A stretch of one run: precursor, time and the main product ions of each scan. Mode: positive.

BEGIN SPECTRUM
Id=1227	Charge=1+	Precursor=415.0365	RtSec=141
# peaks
91.058  1.000
344.976  0.707
73.048  0.197
355.070  0.147
415.036  0.127
285.010  0.101
119.086  0.047
93.037  0.028
399.007  0.027
326.967  0.027
END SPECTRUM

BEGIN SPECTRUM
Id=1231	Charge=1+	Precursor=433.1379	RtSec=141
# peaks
91.058  1.000
344.977  0.251
73.048  0.243
359.028  0.198
346.976  0.095
363.025  0.089
342.995  0.086
END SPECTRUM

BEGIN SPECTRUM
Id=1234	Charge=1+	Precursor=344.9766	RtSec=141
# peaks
344.977  1.000
261.031  0.667
248.913  0.172
94.973  0.163
58.013  0.158
91.098  0.154
54.981  0.145
END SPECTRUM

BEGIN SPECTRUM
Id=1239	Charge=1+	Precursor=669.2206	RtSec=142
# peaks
59.061  1.000
END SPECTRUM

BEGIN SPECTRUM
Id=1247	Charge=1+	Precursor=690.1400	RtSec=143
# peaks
534.971  1.000
91.058  0.587
167.056  0.529
594.550  0.183
676.531  0.179
279.303  0.177
489.013  0.170
64.993  0.136
END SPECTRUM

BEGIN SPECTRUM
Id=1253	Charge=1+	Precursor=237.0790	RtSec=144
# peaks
237.079  1.000
129.937  0.113
223.062  0.112
103.177  0.104
122.692  0.101
118.412  0.096
102.689  0.090
83.390  0.085
65.605  0.082
52.146  0.079
END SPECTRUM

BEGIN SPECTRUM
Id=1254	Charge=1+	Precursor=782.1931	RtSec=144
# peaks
259.324  1.000
287.737  0.980
78.060  0.969
60.086  0.917
367.273  0.908
252.002  0.905
65.904  0.859
145.960  0.838
END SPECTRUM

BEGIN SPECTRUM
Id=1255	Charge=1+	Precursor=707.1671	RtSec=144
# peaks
162.169  1.000
94.911  0.770
322.148  0.745
325.828  0.740
54.965  0.620
END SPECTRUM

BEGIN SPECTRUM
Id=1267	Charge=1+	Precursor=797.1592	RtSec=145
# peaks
179.657  1.000
463.287  0.920
154.928  0.855
138.341  0.843
161.673  0.825
236.758  0.801
148.482  0.782
77.867  0.755
59.551  0.745
78.395  0.738
END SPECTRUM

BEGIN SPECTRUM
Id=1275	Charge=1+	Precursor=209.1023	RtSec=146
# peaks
167.055  1.000
149.023  0.517
135.080  0.480
149.046  0.065
209.102  0.056
169.036  0.044
107.050  0.040
END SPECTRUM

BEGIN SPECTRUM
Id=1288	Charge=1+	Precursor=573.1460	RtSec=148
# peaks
573.140  1.000
515.843  0.670
201.019  0.550
317.083  0.542
68.919  0.530
58.026  0.460
77.940  0.454
END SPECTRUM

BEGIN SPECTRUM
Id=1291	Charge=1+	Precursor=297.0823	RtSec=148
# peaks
283.030  1.000
281.050  0.309
91.058  0.249
266.999  0.239
256.263  0.173
225.043  0.159
208.753  0.056
237.079  0.054
265.020  0.049
182.202  0.047
END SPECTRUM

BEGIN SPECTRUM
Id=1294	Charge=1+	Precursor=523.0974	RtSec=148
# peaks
91.058  1.000
359.028  0.244
167.055  0.242
73.048  0.178
225.043  0.079
369.764  0.075
382.916  0.072
109.068  0.070
188.201  0.061
82.935  0.056
END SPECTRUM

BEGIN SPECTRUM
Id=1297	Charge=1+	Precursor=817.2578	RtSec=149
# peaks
59.061  1.000
491.440  0.309
158.915  0.291
572.080  0.287
257.912  0.278
158.849  0.250
64.999  0.210
END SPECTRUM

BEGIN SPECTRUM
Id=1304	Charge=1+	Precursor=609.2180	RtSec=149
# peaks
59.061  1.000
508.665  0.065
421.457  0.054
138.933  0.049
END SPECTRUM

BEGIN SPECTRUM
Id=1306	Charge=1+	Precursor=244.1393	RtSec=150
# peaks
119.019  1.000
161.066  0.886
179.076  0.796
137.029  0.780
142.035  0.659
160.046  0.300
101.009  0.083
161.043  0.068
179.053  0.043
203.112  0.040
END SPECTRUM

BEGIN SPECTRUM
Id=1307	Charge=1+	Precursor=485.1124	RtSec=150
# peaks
485.114  1.000
191.570  0.647
72.556  0.613
116.776  0.569
116.875  0.562
93.365  0.541
101.355  0.525
77.168  0.520
56.870  0.500
54.251  0.496
END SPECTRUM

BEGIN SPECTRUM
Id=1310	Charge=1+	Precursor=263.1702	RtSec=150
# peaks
119.019  1.000
161.066  0.969
137.030  0.785
179.076  0.769
161.041  0.113
104.993  0.113
101.009  0.083
179.052  0.073
138.943  0.065
END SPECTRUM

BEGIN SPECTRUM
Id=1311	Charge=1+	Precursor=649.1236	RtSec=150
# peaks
175.014  1.000
429.499  0.954
103.121  0.820
57.032  0.749
END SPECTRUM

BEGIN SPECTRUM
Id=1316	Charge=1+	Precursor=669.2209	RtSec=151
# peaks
59.061  1.000
228.151  0.070
327.492  0.064
56.353  0.060
69.402  0.050
60.032  0.048
END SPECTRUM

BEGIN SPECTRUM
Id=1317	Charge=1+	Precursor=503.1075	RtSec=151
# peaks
299.062  1.000
167.056  0.921
91.058  0.513
344.976  0.342
281.052  0.142
418.102  0.125
182.846  0.115
344.323  0.102
53.950  0.091
51.977  0.089
END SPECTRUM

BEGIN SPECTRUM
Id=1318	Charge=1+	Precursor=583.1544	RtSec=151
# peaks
91.058  1.000
73.048  0.135
418.995  0.093
472.336  0.075
132.986  0.073
95.003  0.067
50.012  0.061
51.034  0.055
END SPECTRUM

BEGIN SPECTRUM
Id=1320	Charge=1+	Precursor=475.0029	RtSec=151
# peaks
91.058  1.000
73.048  0.167
475.005  0.106
143.111  0.088
END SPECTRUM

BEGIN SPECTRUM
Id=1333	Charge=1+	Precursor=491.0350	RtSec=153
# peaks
91.058  1.000
355.000  0.128
363.149  0.123
167.182  0.122
END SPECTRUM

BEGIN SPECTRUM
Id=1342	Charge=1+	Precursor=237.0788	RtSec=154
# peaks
237.079  1.000
223.064  0.163
62.634  0.148
92.171  0.122
57.368  0.117
64.450  0.097
END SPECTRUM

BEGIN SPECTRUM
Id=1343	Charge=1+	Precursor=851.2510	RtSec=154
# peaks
329.296  1.000
554.391  0.975
149.820  0.972
80.067  0.766
END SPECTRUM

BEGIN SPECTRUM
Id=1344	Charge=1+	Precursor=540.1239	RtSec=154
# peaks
91.058  1.000
240.994  0.640
393.081  0.628
435.192  0.592
END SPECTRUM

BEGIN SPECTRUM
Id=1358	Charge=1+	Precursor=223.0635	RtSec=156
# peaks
223.064  1.000
207.033  0.128
84.980  0.065
75.014  0.054
127.855  0.051
END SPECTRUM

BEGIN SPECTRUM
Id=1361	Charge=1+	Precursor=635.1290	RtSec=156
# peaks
635.131  1.000
191.901  0.530
153.035  0.466
74.107  0.434
55.051  0.417
END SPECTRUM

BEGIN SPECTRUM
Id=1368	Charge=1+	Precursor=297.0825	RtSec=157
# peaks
283.030  1.000
281.052  0.189
91.058  0.164
266.999  0.134
256.262  0.099
225.043  0.093
73.048  0.069
63.003  0.042
50.025  0.040
END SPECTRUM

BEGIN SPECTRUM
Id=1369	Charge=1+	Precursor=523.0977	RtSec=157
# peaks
91.058  1.000
167.056  0.344
455.854  0.216
239.262  0.185
68.974  0.185
END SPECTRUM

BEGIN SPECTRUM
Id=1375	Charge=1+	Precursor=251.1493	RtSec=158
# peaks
167.056  1.000
209.103  0.294
149.024  0.253
135.080  0.226
149.046  0.118
51.949  0.079
155.150  0.068
79.880  0.063
61.024  0.057
END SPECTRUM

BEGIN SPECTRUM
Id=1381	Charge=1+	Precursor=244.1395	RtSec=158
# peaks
119.019  1.000
161.066  0.894
179.076  0.805
142.035  0.613
137.030  0.609
160.045  0.286
101.009  0.080
184.082  0.066
161.041  0.064
124.025  0.061
END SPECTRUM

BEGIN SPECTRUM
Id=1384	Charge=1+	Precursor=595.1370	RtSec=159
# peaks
91.058  1.000
59.061  0.608
167.055  0.455
285.797  0.270
584.964  0.263
335.359  0.261
189.155  0.234
416.459  0.232
147.169  0.230
127.939  0.225
END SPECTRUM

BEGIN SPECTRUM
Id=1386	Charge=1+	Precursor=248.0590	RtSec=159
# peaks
225.043  1.000
92.161  0.653
110.404  0.547
162.290  0.476
94.343  0.467
99.075  0.464
83.500  0.435
217.575  0.429
229.007  0.429
56.123  0.381
END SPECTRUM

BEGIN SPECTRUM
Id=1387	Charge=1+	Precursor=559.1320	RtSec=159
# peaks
559.130  1.000
120.930  0.812
343.153  0.769
193.769  0.730
230.942  0.727
96.087  0.700
189.110  0.676
107.019  0.651
59.995  0.611
END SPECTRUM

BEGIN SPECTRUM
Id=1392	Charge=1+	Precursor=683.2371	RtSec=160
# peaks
59.061  1.000
385.145  0.091
183.800  0.086
515.513  0.083
495.813  0.082
635.411  0.082
447.225  0.074
51.055  0.063
END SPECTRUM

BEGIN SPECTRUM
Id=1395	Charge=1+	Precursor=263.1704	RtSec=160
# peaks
119.019  1.000
161.066  0.874
179.076  0.871
137.030  0.798
161.041  0.127
179.052  0.106
101.009  0.075
106.010  0.067
203.774  0.066
133.989  0.061
END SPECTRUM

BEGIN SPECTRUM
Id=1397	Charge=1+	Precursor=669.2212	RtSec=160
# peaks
59.061  1.000
91.058  0.379
418.237  0.273
511.494  0.256
522.840  0.255
336.965  0.239
89.887  0.216
188.196  0.213
END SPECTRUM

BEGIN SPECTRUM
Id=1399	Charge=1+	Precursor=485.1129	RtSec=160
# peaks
485.109  1.000
240.926  0.806
344.741  0.771
350.905  0.677
155.089  0.669
END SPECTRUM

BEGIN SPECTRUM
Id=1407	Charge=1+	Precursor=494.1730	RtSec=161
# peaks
411.788  1.000
375.685  0.969
238.161  0.933
94.847  0.797
61.353  0.791
221.393  0.778
58.775  0.767
51.192  0.644
END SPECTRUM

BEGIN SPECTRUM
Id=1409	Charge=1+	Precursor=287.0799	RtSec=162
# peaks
223.277  1.000
281.453  0.981
51.326  0.840
END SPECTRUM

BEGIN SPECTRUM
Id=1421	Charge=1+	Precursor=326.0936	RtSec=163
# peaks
261.030  1.000
224.235  0.353
198.000  0.351
271.010  0.348
81.897  0.314
75.104  0.290
57.009  0.262
END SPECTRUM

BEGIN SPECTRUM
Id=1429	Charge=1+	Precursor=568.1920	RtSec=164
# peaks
299.063  1.000
253.144  0.693
91.058  0.600
164.020  0.573
END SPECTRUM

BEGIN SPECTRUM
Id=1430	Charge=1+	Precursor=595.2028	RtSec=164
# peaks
91.058  1.000
59.061  0.958
167.054  0.551
467.565  0.524
51.932  0.369
END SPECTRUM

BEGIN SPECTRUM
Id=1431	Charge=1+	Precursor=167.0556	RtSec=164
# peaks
149.023  1.000
167.055  0.556
144.032  0.079
162.043  0.054
139.026  0.041
69.093  0.038
END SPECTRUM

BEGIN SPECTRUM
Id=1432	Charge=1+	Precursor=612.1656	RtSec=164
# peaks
91.058  1.000
540.245  0.891
547.666  0.805
87.108  0.711
50.942  0.688
64.989  0.685
59.979  0.673
59.958  0.598
END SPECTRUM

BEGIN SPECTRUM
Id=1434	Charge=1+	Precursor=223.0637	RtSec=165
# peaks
223.064  1.000
207.033  0.135
91.058  0.089
88.876  0.073
104.918  0.071
68.948  0.067
58.036  0.056
END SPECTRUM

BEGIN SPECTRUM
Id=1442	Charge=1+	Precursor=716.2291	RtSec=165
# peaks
186.923  1.000
203.864  0.930
613.339  0.907
160.926  0.855
END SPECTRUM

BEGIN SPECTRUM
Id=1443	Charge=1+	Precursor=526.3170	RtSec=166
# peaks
377.807  1.000
250.835  0.958
182.794  0.818
68.906  0.750
END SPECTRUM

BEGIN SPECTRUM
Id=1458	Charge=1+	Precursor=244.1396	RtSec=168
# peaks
119.019  1.000
161.066  0.928
179.076  0.816
142.035  0.736
137.029  0.734
160.045  0.333
101.009  0.088
161.042  0.081
179.053  0.051
203.113  0.041
END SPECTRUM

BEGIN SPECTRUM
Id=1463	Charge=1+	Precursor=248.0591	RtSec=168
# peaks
225.043  1.000
92.156  0.371
78.697  0.335
88.831  0.334
91.043  0.326
133.424  0.321
68.905  0.302
72.123  0.290
65.104  0.279
52.300  0.277
END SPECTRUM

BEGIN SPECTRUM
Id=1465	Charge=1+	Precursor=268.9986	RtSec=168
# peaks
104.993  1.000
107.128  0.325
249.184  0.283
53.900  0.208
END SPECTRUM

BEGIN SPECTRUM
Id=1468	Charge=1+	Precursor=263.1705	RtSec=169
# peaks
161.066  1.000
119.019  0.942
179.076  0.805
137.029  0.601
161.041  0.161
179.052  0.116
203.112  0.072
167.196  0.039
104.993  0.035
END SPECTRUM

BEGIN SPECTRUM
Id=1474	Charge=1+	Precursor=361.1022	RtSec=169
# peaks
277.007  1.000
101.376  0.620
179.610  0.575
108.004  0.555
99.343  0.544
100.252  0.512
99.223  0.495
51.219  0.429
END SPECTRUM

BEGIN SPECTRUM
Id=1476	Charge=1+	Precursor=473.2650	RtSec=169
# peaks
78.496  1.000
181.623  0.943
59.061  0.914
70.631  0.771
END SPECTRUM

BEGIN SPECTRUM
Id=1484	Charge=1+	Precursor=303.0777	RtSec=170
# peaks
261.030  1.000
290.715  0.772
136.192  0.766
163.499  0.720
62.931  0.661
70.144  0.628
61.530  0.594
54.252  0.587
END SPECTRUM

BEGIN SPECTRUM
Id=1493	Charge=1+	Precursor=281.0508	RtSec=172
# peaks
244.052  1.000
232.827  0.875
71.889  0.801
86.012  0.798
115.948  0.772
52.990  0.756
56.915  0.690
END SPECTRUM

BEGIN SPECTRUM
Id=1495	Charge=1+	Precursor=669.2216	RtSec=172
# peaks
59.061  1.000
596.495  0.739
598.310  0.632
461.705  0.624
317.957  0.598
65.910  0.526
123.944  0.515
63.953  0.499
75.014  0.480
65.025  0.478
END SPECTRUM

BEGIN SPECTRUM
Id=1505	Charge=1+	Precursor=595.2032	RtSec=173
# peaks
91.058  1.000
59.061  0.810
443.230  0.669
189.773  0.587
END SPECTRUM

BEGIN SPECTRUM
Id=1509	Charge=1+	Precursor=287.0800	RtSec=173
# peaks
202.132  1.000
88.374  0.957
71.053  0.929
149.775  0.920
75.815  0.901
146.254  0.860
95.858  0.856
67.707  0.815
125.612  0.812
58.155  0.804
END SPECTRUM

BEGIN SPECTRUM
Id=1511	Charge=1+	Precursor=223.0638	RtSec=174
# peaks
223.063  1.000
207.033  0.264
166.843  0.109
58.069  0.084
52.012  0.073
END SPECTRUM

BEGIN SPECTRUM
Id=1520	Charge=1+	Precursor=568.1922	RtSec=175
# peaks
457.830  1.000
98.998  0.875
90.099  0.860
73.030  0.782
END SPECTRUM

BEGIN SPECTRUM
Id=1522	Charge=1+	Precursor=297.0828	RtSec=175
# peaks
283.030  1.000
91.058  0.263
281.053  0.226
256.264  0.198
267.000  0.183
225.044  0.137
214.239  0.072
END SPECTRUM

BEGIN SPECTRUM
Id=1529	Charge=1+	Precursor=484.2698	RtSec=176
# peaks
209.117  1.000
135.081  0.640
251.859  0.276
328.233  0.247
343.216  0.247
93.025  0.240
165.904  0.234
189.075  0.219
END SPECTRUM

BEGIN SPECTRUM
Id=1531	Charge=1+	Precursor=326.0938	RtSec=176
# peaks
261.030  1.000
242.772  0.178
173.891  0.178
108.963  0.148
END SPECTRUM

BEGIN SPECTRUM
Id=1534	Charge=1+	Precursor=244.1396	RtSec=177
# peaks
119.019  1.000
161.066  0.864
137.029  0.694
179.076  0.644
142.035  0.599
160.045  0.281
101.009  0.073
179.053  0.049
161.043  0.046
184.083  0.035
END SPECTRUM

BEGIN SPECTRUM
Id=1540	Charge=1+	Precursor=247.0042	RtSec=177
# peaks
104.993  1.000
124.087  0.784
121.993  0.702
205.988  0.689
182.051  0.650
140.004  0.627
120.948  0.341
89.939  0.320
169.188  0.318
212.984  0.314
END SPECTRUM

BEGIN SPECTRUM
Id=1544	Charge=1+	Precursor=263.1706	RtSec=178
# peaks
161.066  1.000
119.019  0.940
179.076  0.918
137.030  0.676
161.040  0.162
179.053  0.155
101.009  0.075
221.124  0.038
203.113  0.035
101.934  0.026
END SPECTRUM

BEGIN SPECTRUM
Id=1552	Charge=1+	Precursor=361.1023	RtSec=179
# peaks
277.008  1.000
184.983  0.276
274.401  0.257
88.848  0.243
116.229  0.232
134.043  0.224
65.133  0.203
END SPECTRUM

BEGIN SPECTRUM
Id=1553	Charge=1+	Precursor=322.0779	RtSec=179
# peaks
299.062  1.000
128.381  0.433
129.118  0.396
203.042  0.386
95.343  0.370
153.784  0.355
114.407  0.345
59.816  0.333
63.237  0.298
END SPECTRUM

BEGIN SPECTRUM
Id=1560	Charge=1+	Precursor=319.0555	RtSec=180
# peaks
225.059  1.000
232.586  0.913
163.623  0.902
122.965  0.901
145.345  0.899
138.480  0.851
86.708  0.844
END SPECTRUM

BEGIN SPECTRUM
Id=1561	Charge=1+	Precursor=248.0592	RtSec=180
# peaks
225.042  1.000
234.839  0.450
228.259  0.429
133.175  0.400
END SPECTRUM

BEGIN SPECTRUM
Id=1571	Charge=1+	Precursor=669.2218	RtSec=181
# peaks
59.061  1.000
579.562  0.440
567.398  0.439
380.201  0.405
86.991  0.395
373.356  0.388
89.941  0.359
62.904  0.340
74.888  0.326
END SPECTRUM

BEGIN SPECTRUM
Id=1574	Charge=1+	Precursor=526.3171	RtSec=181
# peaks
463.214  1.000
209.117  0.953
400.899  0.886
98.116  0.782
206.131  0.776
END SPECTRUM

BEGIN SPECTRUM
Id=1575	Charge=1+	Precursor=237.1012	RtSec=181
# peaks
79.757  1.000
124.616  0.991
138.225  0.980
156.088  0.973
60.344  0.881
67.107  0.864
63.738  0.835
53.363  0.806
END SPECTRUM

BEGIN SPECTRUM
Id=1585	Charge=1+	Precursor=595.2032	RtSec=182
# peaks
59.061  1.000
292.354  0.757
107.925  0.752
351.335  0.729
69.888  0.627
END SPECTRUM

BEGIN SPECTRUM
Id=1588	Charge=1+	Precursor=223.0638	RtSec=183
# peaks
223.063  1.000
207.032  0.199
196.228  0.110
121.118  0.106
END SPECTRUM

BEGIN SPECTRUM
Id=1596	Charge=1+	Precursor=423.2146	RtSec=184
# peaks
273.764  1.000
423.210  0.974
89.036  0.868
95.880  0.865
130.866  0.838
57.022  0.737
74.089  0.709
END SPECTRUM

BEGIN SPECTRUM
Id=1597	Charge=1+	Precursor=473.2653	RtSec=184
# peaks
226.616  1.000
153.690  0.904
420.517  0.897
125.226  0.895
62.573  0.891
77.036  0.871
115.751  0.837
94.725  0.793
69.671  0.780
58.517  0.746
END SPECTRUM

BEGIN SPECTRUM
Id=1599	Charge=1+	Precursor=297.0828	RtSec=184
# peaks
283.030  1.000
281.053  0.333
256.264  0.318
91.058  0.194
266.999  0.175
225.043  0.113
256.237  0.101
243.119  0.087
END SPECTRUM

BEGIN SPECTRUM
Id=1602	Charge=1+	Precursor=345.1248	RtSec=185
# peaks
261.030  1.000
87.095  0.065
98.051  0.064
237.260  0.058
END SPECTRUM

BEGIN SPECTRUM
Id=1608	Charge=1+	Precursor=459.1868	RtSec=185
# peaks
108.230  1.000
71.536  0.943
361.147  0.903
88.738  0.887
275.395  0.833
197.487  0.795
121.460  0.772
56.028  0.701
66.317  0.683
66.094  0.675
END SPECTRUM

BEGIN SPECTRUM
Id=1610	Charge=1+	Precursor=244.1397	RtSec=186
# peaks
119.019  1.000
161.066  0.982
179.076  0.896
137.030  0.826
142.035  0.679
160.046  0.364
101.009  0.093
161.041  0.068
179.052  0.058
184.083  0.055
END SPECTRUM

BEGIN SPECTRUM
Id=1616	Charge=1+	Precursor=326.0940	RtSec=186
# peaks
261.031  1.000
211.899  0.207
104.401  0.155
134.705  0.149
72.980  0.148
75.434  0.146
55.282  0.125
54.801  0.117
END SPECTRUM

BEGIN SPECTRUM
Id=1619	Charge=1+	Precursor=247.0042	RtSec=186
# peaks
104.993  1.000
205.988  0.688
140.004  0.684
124.087  0.625
182.050  0.532
205.003  0.511
121.994  0.441
163.020  0.412
END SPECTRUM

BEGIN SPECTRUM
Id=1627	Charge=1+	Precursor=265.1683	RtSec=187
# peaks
121.017  1.000
163.063  0.831
181.073  0.820
139.027  0.816
226.044  0.215
185.971  0.186
110.866  0.163
END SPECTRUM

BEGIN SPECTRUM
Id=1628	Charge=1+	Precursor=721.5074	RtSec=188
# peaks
59.061  1.000
686.590  0.668
591.333  0.553
438.657  0.551
54.014  0.419
END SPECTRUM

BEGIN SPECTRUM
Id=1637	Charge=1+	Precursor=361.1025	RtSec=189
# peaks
277.008  1.000
258.998  0.485
150.024  0.284
295.978  0.253
68.092  0.177
END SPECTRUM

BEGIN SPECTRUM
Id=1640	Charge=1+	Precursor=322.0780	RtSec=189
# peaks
299.062  1.000
129.241  0.320
99.673  0.307
101.796  0.300
169.153  0.290
56.785  0.274
61.522  0.256
END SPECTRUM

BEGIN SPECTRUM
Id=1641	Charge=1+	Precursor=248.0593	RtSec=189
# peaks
225.043  1.000
90.952  0.595
75.086  0.581
146.887  0.537
END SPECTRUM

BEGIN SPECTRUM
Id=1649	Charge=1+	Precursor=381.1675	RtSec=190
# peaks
381.165  1.000
354.434  0.866
92.948  0.780
299.083  0.752
57.948  0.632
74.909  0.590
56.890  0.544
END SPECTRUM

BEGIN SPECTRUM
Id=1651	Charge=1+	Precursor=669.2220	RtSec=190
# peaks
59.061  1.000
654.470  0.916
508.085  0.828
68.948  0.676
59.021  0.626
END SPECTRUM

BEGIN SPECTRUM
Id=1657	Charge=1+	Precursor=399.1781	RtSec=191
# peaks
399.176  1.000
92.161  0.862
258.405  0.750
154.246  0.742
174.202  0.742
117.226  0.742
62.493  0.733
190.749  0.732
53.795  0.729
69.606  0.704
END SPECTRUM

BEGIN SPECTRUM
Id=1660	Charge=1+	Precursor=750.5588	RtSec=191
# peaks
88.113  1.000
538.162  0.456
219.844  0.415
152.130  0.388
END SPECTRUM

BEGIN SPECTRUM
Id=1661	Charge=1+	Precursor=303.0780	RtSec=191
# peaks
219.020  1.000
221.146  0.988
174.190  0.964
169.103  0.857
106.886  0.838
END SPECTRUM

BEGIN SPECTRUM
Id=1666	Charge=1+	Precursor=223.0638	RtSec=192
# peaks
223.064  1.000
207.032  0.169
57.969  0.120
91.058  0.106
59.087  0.099
END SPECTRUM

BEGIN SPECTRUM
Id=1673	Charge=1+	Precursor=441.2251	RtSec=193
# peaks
441.223  1.000
90.565  0.593
59.508  0.500
120.000  0.483
51.705  0.416
56.078  0.411
END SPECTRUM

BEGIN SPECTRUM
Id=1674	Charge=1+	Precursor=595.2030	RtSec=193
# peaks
440.472  1.000
201.148  0.856
399.289  0.829
194.807  0.810
64.985  0.796
272.881  0.785
524.302  0.770
340.172  0.753
55.969  0.651
88.866  0.636
END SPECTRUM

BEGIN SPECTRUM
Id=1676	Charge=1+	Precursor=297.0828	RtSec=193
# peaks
283.031  1.000
256.263  0.302
281.053  0.300
91.058  0.268
267.000  0.231
225.043  0.119
217.852  0.092
246.189  0.092
75.934  0.091
200.192  0.090
END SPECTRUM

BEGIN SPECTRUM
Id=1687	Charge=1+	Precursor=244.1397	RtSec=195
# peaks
119.019  1.000
179.076  0.908
161.066  0.856
137.030  0.724
142.035  0.628
160.045  0.350
101.009  0.103
161.041  0.089
179.052  0.071
184.082  0.051
END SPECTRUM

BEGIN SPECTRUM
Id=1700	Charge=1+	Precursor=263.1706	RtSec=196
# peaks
161.066  1.000
119.019  0.986
179.076  0.900
137.030  0.679
161.041  0.294
179.052  0.162
101.009  0.082
203.112  0.036
155.980  0.031
139.944  0.026
END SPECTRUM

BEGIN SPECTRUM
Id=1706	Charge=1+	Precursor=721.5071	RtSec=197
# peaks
59.061  1.000
324.985  0.526
561.173  0.508
514.702  0.464
371.887  0.454
END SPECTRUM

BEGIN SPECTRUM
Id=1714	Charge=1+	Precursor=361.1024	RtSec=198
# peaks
277.007  1.000
258.998  0.410
217.747  0.199
79.892  0.160
54.063  0.145
END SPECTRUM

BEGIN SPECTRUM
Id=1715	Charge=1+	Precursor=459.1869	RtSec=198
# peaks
410.496  1.000
338.314  0.895
70.587  0.788
111.568  0.749
86.282  0.743
51.438  0.557
END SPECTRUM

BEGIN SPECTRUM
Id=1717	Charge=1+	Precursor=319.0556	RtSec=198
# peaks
238.215  1.000
67.576  0.875
289.629  0.852
224.117  0.809
62.890  0.728
54.480  0.726
END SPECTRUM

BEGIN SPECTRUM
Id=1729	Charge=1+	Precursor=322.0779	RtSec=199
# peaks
299.062  1.000
174.174  0.403
75.881  0.309
66.973  0.270
66.087  0.261
END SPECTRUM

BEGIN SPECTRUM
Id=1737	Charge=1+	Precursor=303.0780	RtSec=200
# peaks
264.125  1.000
66.023  0.821
146.043  0.814
59.435  0.780
57.470  0.755
50.286  0.664
END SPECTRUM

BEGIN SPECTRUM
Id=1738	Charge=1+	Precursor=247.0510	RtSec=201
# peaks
205.988  1.000
124.087  0.709
182.051  0.545
140.004  0.510
104.993  0.456
207.771  0.287
121.994  0.259
164.015  0.246
150.925  0.238
108.940  0.233
END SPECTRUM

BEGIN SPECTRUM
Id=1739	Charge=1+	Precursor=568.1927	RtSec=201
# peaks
553.489  1.000
217.564  0.909
125.524  0.895
138.706  0.891
240.363  0.887
84.542  0.885
73.043  0.860
102.958  0.826
61.878  0.802
90.753  0.743
END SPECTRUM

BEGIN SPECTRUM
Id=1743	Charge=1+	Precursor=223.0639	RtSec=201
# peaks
223.064  1.000
207.033  0.187
129.457  0.124
116.435  0.123
55.235  0.121
59.007  0.100
END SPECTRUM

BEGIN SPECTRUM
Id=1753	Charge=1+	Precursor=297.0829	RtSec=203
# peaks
283.030  1.000
256.263  0.304
281.052  0.244
267.000  0.242
91.058  0.239
73.048  0.109
104.850  0.091
END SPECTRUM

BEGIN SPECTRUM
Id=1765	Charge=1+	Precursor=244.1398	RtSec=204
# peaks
119.019  1.000
161.066  0.811
179.077  0.755
137.030  0.702
142.035  0.666
160.045  0.289
161.041  0.104
101.009  0.070
179.052  0.066
184.082  0.060
END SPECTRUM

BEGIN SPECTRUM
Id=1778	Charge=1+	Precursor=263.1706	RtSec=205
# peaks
119.019  1.000
161.066  0.847
179.076  0.697
137.030  0.589
161.040  0.289
179.052  0.202
203.113  0.066
101.009  0.064
119.962  0.041
101.950  0.039
END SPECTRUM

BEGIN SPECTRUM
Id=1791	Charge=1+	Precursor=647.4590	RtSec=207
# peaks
647.458  1.000
208.878  0.893
408.081  0.893
259.793  0.872
80.891  0.798
END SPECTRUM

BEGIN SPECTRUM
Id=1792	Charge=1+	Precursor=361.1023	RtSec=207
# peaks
277.008  1.000
132.700  0.312
300.553  0.305
248.141  0.301
111.463  0.294
78.281  0.289
59.646  0.275
118.347  0.274
229.858  0.274
58.708  0.262
END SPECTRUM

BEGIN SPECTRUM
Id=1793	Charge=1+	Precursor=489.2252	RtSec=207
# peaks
459.178  1.000
489.231  0.899
249.029  0.890
85.902  0.872
77.908  0.849
233.201  0.836
178.025  0.725
END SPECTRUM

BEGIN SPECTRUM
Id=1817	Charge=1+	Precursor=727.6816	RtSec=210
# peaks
323.051  1.000
440.265  0.960
582.408  0.953
314.126  0.946
440.951  0.929
342.007  0.922
363.706  0.891
548.386  0.848
326.136  0.838
80.096  0.761
END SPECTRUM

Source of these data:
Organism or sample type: Homo sapiens
Mass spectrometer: Thermo Scientific Q Exactive Orbitrap
Study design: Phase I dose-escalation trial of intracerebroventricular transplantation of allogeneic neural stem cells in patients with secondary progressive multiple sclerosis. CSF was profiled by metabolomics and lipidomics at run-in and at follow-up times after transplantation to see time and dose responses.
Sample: clinical group: secondary progressive multiple sclerosis; time: run-in start (before transplantation); method: lipidomics positive mode; material: cerebrospinal fluid; treatment: intracerebroventricular transplantation of allogeneic neural stem cells
Project: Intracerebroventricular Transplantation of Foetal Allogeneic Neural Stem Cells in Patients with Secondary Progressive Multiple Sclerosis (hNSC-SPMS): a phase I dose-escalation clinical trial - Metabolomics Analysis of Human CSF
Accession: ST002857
